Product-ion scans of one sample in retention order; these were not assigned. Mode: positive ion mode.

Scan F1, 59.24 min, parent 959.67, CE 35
tall [>25%]	941.46 918.61 829.54 836.72 951.06

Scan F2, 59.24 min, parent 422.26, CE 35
tall [>25%]	219.24 131.05 390.88 351.61 269.06 337.30 405.13 157.26 329.02
medium [5-25%]	143.15

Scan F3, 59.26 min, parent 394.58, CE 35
tall [>25%]	377.36 376.62 327.17 375.13 307.10 335.35 283.56 236.10 130.99 305.30 341.05 156.19
medium [5-25%]	359.40 304.10 204.96 337.37 385.75 332.35 132.90 282.13

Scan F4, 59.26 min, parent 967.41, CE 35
tall [>25%]	929.30

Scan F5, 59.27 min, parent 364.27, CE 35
tall [>25%]	346.29 347.14 315.18 297.33 328.32 340.89
medium [5-25%]	337.40 154.90 269.22 187.18 271.89 320.30 207.02 291.40 329.06 153.19 332.92

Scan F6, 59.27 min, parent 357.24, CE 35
tall [>25%]	339.27
medium [5-25%]	321.33 263.16 294.40 295.17 265.13
short [<5%]	202.99 329.35 211.03 109.15 315.90

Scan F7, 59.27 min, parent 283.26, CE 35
tall [>25%]	265.16
medium [5-25%]	247.14 239.11 132.88 109.10 237.11 241.48 283.12 88.79 255.24 185.10 149.03
short [<5%]	168.85 229.17 205.20 120.98 185.88 80.86 221.07 171.13 183.24 209.29

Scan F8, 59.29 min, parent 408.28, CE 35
tall [>25%]	390.08 319.59 391.39 166.81
medium [5-25%]	234.30 341.07 185.19 287.24 148.10

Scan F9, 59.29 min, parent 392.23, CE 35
tall [>25%]	279.37 280.12 149.05 168.06 141.03 149.88 166.89 375.15 261.34 135.22 374.47 177.20 127.18 204.16 356.36
medium [5-25%]	150.86 315.01 179.24 207.18 237.03 225.16 325.97

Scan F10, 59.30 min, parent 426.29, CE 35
tall [>25%]	408.28 409.58 382.17 180.77 367.39 291.47 385.11 156.13 191.95
medium [5-25%]	275.90 394.94 224.29 407.34 171.48 231.98 311.03 165.14 321.25

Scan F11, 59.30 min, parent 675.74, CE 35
tall [>25%]	570.91 635.23 587.17
medium [5-25%]	463.34 395.64 631.07

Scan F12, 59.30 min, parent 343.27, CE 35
tall [>25%]	325.31
short [<5%]	276.09 236.92 170.59 213.00 303.07 211.37 298.89

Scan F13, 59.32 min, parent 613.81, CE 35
tall [>25%]	604.28 575.35 596.27 294.39 593.32 551.02 487.58
medium [5-25%]	555.02 567.03 382.17 425.24 397.34

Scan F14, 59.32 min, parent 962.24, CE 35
tall [>25%]	962.35 386.47

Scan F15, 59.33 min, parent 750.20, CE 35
tall [>25%]	704.43 684.71 467.28

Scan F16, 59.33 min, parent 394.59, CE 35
tall [>25%]	377.33
medium [5-25%]	376.57 385.37 283.38 292.28 185.25 199.15 275.39 166.96 231.54 282.11 234.90 306.32 139.08 337.20 327.03 152.74 257.76
short [<5%]	356.32 228.84 246.76 338.70

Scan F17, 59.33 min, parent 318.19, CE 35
tall [>25%]	301.05 300.32
medium [5-25%]	283.14 241.16 306.84 262.31 277.07 253.71 168.84 309.55 170.68 265.10 269.03 184.93 246.52 287.11 251.15 273.15 223.03
short [<5%]	295.22 213.11 97.08

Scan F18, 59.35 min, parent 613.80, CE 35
tall [>25%]	602.99 238.70 535.40 541.90 544.69 595.42
medium [5-25%]	362.30 528.57 498.04 613.71 315.89 515.50 344.60 526.95 493.24

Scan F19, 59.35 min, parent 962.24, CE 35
tall [>25%]	550.71

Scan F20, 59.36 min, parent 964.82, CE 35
tall [>25%]	602.12 756.10
medium [5-25%]	919.26 964.88 750.74 887.37

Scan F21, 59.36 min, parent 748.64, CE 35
tall [>25%]	712.72 739.43 497.00 416.12 714.47

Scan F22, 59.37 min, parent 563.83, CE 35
tall [>25%]	527.50 505.10 429.29 544.75
medium [5-25%]	464.13 175.26 254.61

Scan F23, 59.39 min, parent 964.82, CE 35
tall [>25%]	941.22 946.32

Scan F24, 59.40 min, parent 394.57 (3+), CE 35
tall [>25%]	377.22 210.29
medium [5-25%]	923.91 358.50 309.57 124.73 318.14

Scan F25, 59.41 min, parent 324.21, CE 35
tall [>25%]	268.16
short [<5%]	212.17

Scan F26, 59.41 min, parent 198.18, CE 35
tall [>25%]	82.89 128.04 100.11
medium [5-25%]	68.96 179.88 111.03 154.17 156.19 97.19 135.11 85.79 95.27 114.27 123.89 106.96 139.47 125.19 98.30 123.01 80.92
short [<5%]	70.95 67.00

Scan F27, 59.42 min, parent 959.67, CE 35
tall [>25%]	919.03 959.89

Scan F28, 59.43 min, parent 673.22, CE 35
tall [>25%]	655.34 511.38 377.24 551.39 559.34 503.56 626.47
medium [5-25%]	613.31

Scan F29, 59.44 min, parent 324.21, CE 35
tall [>25%]	268.15
short [<5%]	212.14

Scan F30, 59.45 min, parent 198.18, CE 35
tall [>25%]	180.21 110.98 83.02 80.97 106.95
medium [5-25%]	156.89 128.03 121.15 97.26 113.96 198.26 135.01 142.06 109.93 85.94 124.88 137.13 85.20 100.21 140.02 178.30
short [<5%]	78.99

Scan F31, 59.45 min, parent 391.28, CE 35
tall [>25%]	171.07 166.92 207.19 279.23 364.12 313.07 330.03 211.10 279.87 375.40 247.19
medium [5-25%]	149.99

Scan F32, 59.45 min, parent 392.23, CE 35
tall [>25%]	148.89 375.03 167.14 280.09 261.66 343.40 332.27 279.00 325.08 328.87 205.28 361.26 241.30 269.21 222.37 167.91 250.85
medium [5-25%]	336.11 374.16 235.08 143.06 207.07

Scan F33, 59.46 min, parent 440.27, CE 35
tall [>25%]	431.53 186.55 363.39 422.33 295.55
medium [5-25%]	325.18 133.29 180.76 423.14 216.86

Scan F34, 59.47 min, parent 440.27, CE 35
tall [>25%]	399.11 422.22 367.17 352.48 330.19 384.94 261.29 386.97

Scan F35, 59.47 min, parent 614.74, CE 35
tall [>25%]	570.22 221.30 381.02 597.25
medium [5-25%]	542.36

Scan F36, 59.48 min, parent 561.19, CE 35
tall [>25%]	542.95 524.79 449.73 454.14 349.04 335.37 500.41 298.99
medium [5-25%]	487.14 434.04 354.18 544.32 264.97

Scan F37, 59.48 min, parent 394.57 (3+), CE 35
tall [>25%]	376.78 375.62 109.18 232.94 165.09 133.16
medium [5-25%]	221.19 454.27 725.66

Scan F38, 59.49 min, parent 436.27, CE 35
tall [>25%]	265.20 261.35 149.26 328.50 399.94 418.39 386.77 419.08 163.20 293.41 376.06
medium [5-25%]	310.79 217.16 382.96 357.92 281.04 390.79 381.18 193.37

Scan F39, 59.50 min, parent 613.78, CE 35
tall [>25%]	593.19 596.45 595.46 605.28 411.43 294.30 572.30 218.87
medium [5-25%]	355.25 271.32 415.55 371.50 578.05

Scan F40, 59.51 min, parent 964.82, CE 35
tall [>25%]	457.62

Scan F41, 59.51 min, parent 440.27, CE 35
tall [>25%]	422.24 426.61 402.47 405.15

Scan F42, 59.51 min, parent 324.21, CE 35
tall [>25%]	269.24 307.27
medium [5-25%]	268.22
short [<5%]	213.07 267.19 229.04 297.05

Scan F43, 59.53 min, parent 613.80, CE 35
tall [>25%]	227.24 369.54 455.26
medium [5-25%]	219.26 332.28 360.76

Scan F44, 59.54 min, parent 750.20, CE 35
tall [>25%]	732.43 510.10 477.09 729.16

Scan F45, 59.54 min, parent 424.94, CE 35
tall [>25%]	406.51 379.34 407.31 323.23 266.92 354.40
medium [5-25%]	223.14 322.25 193.20 331.33 351.26 333.28

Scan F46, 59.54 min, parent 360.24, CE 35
tall [>25%]	324.69 341.83 342.84 190.10 242.83 293.20 206.99 212.09
medium [5-25%]	300.47 245.09 217.20 311.06 319.12 233.10 205.15 168.93 249.32 309.37 197.56 167.06 174.93 191.00

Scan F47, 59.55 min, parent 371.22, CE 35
tall [>25%]	353.35 259.22 335.32 327.40 133.06
medium [5-25%]	348.15 237.07 128.82 308.25 198.71

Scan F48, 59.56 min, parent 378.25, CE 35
tall [>25%]	361.16 368.90 335.34 170.97 149.02 360.38
medium [5-25%]	264.98 288.80 233.21 161.29 164.86 182.89 174.93

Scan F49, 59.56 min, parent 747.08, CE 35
tall [>25%]	706.17 700.68

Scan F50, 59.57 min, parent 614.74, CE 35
tall [>25%]	615.05 444.58 573.17 596.70
medium [5-25%]	568.59 519.07 517.24 597.31 578.37

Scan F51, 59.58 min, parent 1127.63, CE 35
tall [>25%]	965.80

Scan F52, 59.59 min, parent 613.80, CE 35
tall [>25%]	595.38
medium [5-25%]	333.26 417.19

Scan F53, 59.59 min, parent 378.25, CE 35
tall [>25%]	360.50 361.31 363.63 216.96 289.09 123.18 332.93
medium [5-25%]	113.05 189.08 219.08 165.04 344.78 247.06 220.92 162.95 342.80 191.20

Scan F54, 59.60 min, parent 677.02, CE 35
tall [>25%]	547.38 631.64 295.47
medium [5-25%]	659.29 658.37 499.87

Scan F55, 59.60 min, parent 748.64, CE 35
tall [>25%]	303.62

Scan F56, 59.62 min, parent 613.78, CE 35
tall [>25%]	315.15 577.54 527.19 559.53 596.43 535.61 570.38

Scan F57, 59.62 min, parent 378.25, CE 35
tall [>25%]	361.03 342.36
medium [5-25%]	150.92 360.19 269.23 343.02 257.12 193.32 165.14 216.71 138.91 315.40 238.93 137.10 254.92 287.46 238.31 130.97 347.24 332.04 159.11 340.27

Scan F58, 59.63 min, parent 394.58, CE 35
tall [>25%]	377.38
medium [5-25%]	295.25 376.06 221.29 359.27 318.25 234.87 337.00 348.91

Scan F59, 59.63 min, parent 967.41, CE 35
tall [>25%]	959.59 927.63

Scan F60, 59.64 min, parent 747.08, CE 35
tall [>25%]	589.40 581.56 624.45 728.79 448.61

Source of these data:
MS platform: LTQ-FT (Thermo Fisher Scientific)
Sample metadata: blank injection
Title: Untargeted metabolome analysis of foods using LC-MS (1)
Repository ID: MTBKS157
